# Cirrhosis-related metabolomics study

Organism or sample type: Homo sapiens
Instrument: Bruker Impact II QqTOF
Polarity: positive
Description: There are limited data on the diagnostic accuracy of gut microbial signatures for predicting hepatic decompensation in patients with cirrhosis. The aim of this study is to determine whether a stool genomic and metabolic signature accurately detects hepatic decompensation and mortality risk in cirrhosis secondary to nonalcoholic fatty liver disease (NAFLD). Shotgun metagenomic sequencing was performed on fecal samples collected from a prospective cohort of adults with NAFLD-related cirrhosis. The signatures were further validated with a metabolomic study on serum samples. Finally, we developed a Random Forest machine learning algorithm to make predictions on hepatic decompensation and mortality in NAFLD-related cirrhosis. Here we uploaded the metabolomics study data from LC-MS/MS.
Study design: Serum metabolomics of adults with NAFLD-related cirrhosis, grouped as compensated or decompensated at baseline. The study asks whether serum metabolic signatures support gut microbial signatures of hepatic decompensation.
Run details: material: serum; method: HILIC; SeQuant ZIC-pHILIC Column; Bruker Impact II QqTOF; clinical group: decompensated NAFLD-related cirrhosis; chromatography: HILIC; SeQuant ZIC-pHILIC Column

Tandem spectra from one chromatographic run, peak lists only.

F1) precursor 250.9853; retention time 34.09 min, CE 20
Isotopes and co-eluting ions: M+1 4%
m/z	norm. int.
196.9656	58.4
223.9770	100.0
241.9885	79.3
250.9881	74.3

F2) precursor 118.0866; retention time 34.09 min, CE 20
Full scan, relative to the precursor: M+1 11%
m/z	norm. int.
72.0807	100.0

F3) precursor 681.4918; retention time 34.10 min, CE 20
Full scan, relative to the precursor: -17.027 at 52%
m/z	norm. int.
607.3904	21.1
608.3964	9.5
663.4562	100.0
664.4589	61.2
665.4620	12.3

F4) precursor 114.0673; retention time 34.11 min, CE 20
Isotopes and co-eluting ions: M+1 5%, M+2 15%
m/z	norm. int.
70.0654	100.0
114.0663	99.7

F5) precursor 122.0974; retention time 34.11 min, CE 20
m/z	norm. int.
122.0973	100.0

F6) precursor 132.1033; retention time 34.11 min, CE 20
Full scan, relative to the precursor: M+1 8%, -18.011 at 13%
m/z	norm. int.
86.0967	100.0

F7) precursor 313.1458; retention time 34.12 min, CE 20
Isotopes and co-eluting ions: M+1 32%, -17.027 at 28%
m/z	norm. int.
91.0547	100.0
149.0262	25.1
311.2025	37.3

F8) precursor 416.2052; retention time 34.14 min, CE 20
m/z	norm. int.
119.0861	100.0
120.0897	26.5

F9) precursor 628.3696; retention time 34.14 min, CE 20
m/z	norm. int.
628.3785	100.0

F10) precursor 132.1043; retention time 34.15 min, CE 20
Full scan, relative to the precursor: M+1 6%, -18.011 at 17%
m/z	norm. int.
86.0970	100.0

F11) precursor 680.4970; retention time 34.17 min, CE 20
m/z	norm. int.
607.3911	21.8
608.3979	9.5
663.4596	100.0
664.4610	59.1
665.4647	18.1

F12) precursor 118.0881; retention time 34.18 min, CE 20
m/z	norm. int.
70.0644	14.5
72.0806	100.0

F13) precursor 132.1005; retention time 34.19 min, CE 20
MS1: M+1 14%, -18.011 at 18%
m/z	norm. int.
86.0965	100.0

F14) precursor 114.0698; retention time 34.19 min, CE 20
m/z	norm. int.
70.0650	87.6
114.0671	100.0

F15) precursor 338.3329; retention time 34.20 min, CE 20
m/z	norm. int.
90.0547	100.0

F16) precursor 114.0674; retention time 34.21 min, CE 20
m/z	norm. int.
70.0652	100.0
114.0674	89.1

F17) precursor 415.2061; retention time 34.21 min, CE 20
m/z	norm. int.
119.0865	100.0

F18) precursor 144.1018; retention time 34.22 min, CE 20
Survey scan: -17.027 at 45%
m/z	norm. int.
121.9662	100.0

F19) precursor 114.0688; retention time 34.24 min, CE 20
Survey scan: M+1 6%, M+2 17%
m/z	norm. int.
70.0654	100.0
114.0668	99.4

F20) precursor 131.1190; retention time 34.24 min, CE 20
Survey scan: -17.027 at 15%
m/z	norm. int.
86.0971	100.0

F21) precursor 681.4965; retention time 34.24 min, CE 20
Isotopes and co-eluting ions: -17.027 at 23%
m/z	norm. int.
607.3953	19.5
608.3942	10.4
663.4561	100.0
664.4598	46.2
665.4636	13.3

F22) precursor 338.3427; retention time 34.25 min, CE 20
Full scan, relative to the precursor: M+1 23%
m/z	norm. int.
90.0558	100.0
338.3398	91.7

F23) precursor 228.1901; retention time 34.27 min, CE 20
m/z	norm. int.
67.0546	48.2
81.0700	53.9
95.0856	100.0
109.1023	70.5

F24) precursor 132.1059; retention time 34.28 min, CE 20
m/z	norm. int.
86.0964	100.0

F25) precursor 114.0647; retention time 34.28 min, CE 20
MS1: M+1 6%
m/z	norm. int.
70.0652	100.0
114.0677	56.5

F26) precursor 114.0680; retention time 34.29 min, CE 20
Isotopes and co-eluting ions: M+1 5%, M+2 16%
m/z	norm. int.
70.0651	93.0
114.0668	100.0

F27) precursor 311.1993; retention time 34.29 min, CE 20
m/z	norm. int.
91.0539	100.0
149.0241	34.2
311.1995	36.4

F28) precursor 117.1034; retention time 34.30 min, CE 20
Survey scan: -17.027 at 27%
m/z	norm. int.
70.0654	39.4
72.0809	100.0

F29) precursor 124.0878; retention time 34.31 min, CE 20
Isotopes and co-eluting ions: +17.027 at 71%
m/z	norm. int.
84.0445	81.9
122.0978	100.0

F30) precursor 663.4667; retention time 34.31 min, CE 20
m/z	norm. int.
663.4550	100.0

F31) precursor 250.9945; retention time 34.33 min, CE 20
m/z	norm. int.
196.9666	72.2
223.9776	78.6
241.9887	100.0

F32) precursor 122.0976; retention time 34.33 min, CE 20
m/z	norm. int.
122.0973	100.0

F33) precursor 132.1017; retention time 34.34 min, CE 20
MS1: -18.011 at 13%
m/z	norm. int.
86.0968	100.0

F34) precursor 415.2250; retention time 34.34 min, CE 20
m/z	norm. int.
119.0863	100.0

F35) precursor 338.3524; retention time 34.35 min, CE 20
m/z	norm. int.
90.0550	100.0

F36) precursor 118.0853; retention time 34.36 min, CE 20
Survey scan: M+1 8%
m/z	norm. int.
70.0644	13.4
72.0810	100.0

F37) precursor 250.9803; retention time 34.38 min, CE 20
m/z	norm. int.
196.9665	60.1
223.9761	100.0
241.9881	74.7

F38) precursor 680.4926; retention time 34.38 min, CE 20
m/z	norm. int.
607.3932	23.7
608.3997	7.5
663.4568	100.0
664.4595	48.3
665.4669	15.0

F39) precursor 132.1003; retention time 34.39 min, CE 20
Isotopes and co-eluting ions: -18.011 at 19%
m/z	norm. int.
69.0700	17.5
86.0966	100.0
89.0706	20.0

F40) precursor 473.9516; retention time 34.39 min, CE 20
m/z	norm. int.
473.9581	100.0

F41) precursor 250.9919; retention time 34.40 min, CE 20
m/z	norm. int.
196.9671	53.4
223.9775	100.0
241.9884	81.4

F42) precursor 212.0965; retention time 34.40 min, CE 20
m/z	norm. int.
212.0961	100.0

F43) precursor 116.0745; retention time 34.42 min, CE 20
m/z	norm. int.
70.0648	34.2
72.0809	100.0
114.0660	10.7

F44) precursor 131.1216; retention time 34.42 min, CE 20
m/z	norm. int.
86.0967	100.0
89.0718	16.0

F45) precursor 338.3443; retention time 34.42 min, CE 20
m/z	norm. int.
90.0550	94.9
338.3423	100.0

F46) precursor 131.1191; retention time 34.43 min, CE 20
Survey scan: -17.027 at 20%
m/z	norm. int.
86.0967	100.0

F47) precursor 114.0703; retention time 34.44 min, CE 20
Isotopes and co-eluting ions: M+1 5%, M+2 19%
m/z	norm. int.
70.0652	100.0
114.0666	81.2

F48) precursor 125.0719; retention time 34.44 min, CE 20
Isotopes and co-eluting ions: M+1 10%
m/z	norm. int.
84.0444	52.1
125.0714	100.0

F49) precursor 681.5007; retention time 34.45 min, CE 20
m/z	norm. int.
607.3951	20.3
608.3922	8.3
663.4581	100.0
664.4620	57.4
665.4678	15.6

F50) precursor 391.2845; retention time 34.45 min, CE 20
m/z	norm. int.
149.0240	100.0

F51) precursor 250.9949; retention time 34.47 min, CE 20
m/z	norm. int.
196.9671	51.4
223.9777	100.0
241.9882	77.7

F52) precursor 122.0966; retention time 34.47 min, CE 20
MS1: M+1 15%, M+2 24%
m/z	norm. int.
122.0976	100.0

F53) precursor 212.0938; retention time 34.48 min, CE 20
m/z	norm. int.
212.0951	100.0

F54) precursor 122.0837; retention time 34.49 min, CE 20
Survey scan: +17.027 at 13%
m/z	norm. int.
122.0972	100.0

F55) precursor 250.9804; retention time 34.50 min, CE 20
m/z	norm. int.
196.9662	63.0
223.9770	100.0
241.9877	93.5

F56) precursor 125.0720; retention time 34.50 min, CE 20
m/z	norm. int.
84.0444	92.5
125.0714	100.0

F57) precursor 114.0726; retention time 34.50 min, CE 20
m/z	norm. int.
70.0662	100.0

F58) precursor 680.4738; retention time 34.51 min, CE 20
m/z	norm. int.
551.3333	7.5
607.3889	20.6
608.4007	7.2
663.4545	100.0
664.4581	42.8
665.4597	11.3

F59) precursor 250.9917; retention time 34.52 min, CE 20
m/z	norm. int.
196.9662	67.8
223.9779	100.0
241.9873	56.3
250.9884	50.8

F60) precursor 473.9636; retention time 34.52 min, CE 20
m/z	norm. int.
473.9558	100.0

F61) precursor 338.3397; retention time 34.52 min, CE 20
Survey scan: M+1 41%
m/z	norm. int.
90.0553	100.0
338.3421	64.5

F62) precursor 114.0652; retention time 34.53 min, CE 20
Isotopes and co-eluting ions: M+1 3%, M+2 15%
m/z	norm. int.
70.0655	78.6
114.0674	100.0

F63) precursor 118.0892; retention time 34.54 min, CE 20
m/z	norm. int.
70.0663	15.3
72.0809	100.0
